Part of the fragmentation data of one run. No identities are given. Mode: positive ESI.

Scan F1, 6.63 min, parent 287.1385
strong (>30%): 287.1359
medium (5-30%): 120.0465 263.9059 67.0532 249.1826 251.2001 285.2908 135.1172 119.0639 232.0997

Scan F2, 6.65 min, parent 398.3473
strong (>30%): 98.0979 337.0823 232.1322 339.1122 131.9746 374.0821 95.0860 338.0878 396.2279 303.1166

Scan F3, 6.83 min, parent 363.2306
strong (>30%): 232.1310
medium (5-30%): 233.1363 139.0754 317.2099 133.1023 181.9894 335.1288 132.0796 120.0422 165.9921

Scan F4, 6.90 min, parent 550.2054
strong (>30%): 550.1989 287.1382 322.0728
medium (5-30%): 260.0710 457.1405 304.0623 120.0818 548.2299 269.1266 360.2250

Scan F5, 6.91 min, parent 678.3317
strong (>30%): 326.2067 325.1293 183.1489 211.1439 258.0506 450.1759 563.2598
medium (5-30%): 70.0651 353.1242 327.2134

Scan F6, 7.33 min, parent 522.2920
strong (>30%): 416.2194 95.0846 273.1344 319.0834 214.0526 347.1301 519.2628 267.1432 276.1620 135.0657

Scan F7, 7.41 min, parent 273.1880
strong (>30%): 105.0689 81.0694 91.0538 227.1787 212.2395 273.1859 105.0412 86.0949 127.9864 161.1343

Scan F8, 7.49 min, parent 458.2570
strong (>30%): 458.2528 176.0333
medium (5-30%): 169.0768 119.0847 135.1141 147.1156 95.0845 189.1634 208.0565 123.0464

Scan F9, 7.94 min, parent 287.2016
strong (>30%): 287.2007 117.0747 131.9781 257.1279 152.1053 222.9840 171.9004 228.0986 251.2010 70.0657

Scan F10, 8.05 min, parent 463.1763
strong (>30%): 440.1588 385.2931 458.1653
medium (5-30%): 461.2800 441.1523 460.1609 405.1878 463.1694 182.9486 428.6505

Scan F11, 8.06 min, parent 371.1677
strong (>30%): 371.1638 287.1381 163.0405
medium (5-30%): 346.2156 257.1101 157.0743 71.0859 108.0495 259.0156 106.0723

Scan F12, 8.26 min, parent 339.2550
strong (>30%): 339.2515
medium (5-30%): 337.2360 97.1012 181.0835 154.0663 209.1196 294.1788 95.0474 54.0431 163.9766

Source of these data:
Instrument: Xevo G2 Q-Tof
Sample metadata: run type: medium control; treatment: SAHA (HDAC inhibitor)
Data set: Stachybotrys at
Tags: spirolactans
